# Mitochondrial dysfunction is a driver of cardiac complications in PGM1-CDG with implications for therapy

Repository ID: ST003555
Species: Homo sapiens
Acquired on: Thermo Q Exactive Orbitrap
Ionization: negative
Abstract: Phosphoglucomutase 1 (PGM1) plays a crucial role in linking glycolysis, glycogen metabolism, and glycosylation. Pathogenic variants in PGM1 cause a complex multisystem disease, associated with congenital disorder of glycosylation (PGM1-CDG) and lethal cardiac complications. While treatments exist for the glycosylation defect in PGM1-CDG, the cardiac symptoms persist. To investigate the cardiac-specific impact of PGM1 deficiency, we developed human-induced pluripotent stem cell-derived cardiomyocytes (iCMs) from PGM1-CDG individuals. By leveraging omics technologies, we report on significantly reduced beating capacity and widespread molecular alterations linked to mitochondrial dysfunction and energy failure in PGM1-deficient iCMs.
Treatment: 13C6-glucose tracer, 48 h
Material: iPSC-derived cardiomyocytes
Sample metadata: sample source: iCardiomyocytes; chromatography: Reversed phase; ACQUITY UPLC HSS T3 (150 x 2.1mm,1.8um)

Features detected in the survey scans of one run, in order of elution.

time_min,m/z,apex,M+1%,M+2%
1.47,229.023,8.4e5,-,-
1.47,172.002,7.3e5,-,-
1.47,242.087,6.1e5,-,-
1.47,167.066,5.3e5,-,-
1.47,189.049,4.9e5,-,-
1.47,324.079,4.8e5,-,-
1.47,182.066,4.7e5,-,-
1.48,254.088,1.3e7,10,-
1.48,221.060,8.3e6,17,7
1.48,91.051,8.2e6,-,-
1.48,130.051,7.2e6,-,-
1.48,227.065,6.2e6,-,-
1.48,127.051,5.7e6,-,-
1.48,74.025,5.4e6,-,-
1.48,228.060,3.2e6,-,-
1.48,242.076,2.6e6,9,-
1.48,76.032,2.1e6,-,-
1.48,243.042,1.8e6,16,9
1.48,171.039,1.3e6,-,-
1.48,224.070,1.2e6,-,-
1.48,244.082,1.0e6,-,-
1.48,230.067,9.4e5,-,-
1.48,173.046,7.7e5,-,-
1.48,201.049,7.4e5,-,-
1.48,188.065,6.9e5,-,-
1.48,259.074,6.2e5,-,-
1.48,381.100,6.2e5,-,-
1.48,310.063,6.0e5,-,-
1.48,259.105,5.1e5,-,-
1.49,311.109,1.0e7,11,-
1.49,113.036,7.6e6,4,-
1.49,317.129,4.9e6,7,42
1.49,284.098,4.5e6,-,-
1.49,285.081,4.4e6,9,-
1.49,114.020,4.3e6,6,-
1.49,107.046,3.2e6,-,-
1.49,290.119,2.1e6,32,23
1.49,258.071,1.7e6,-,-
1.49,287.109,1.7e6,-,-
1.49,285.102,1.6e6,-,-
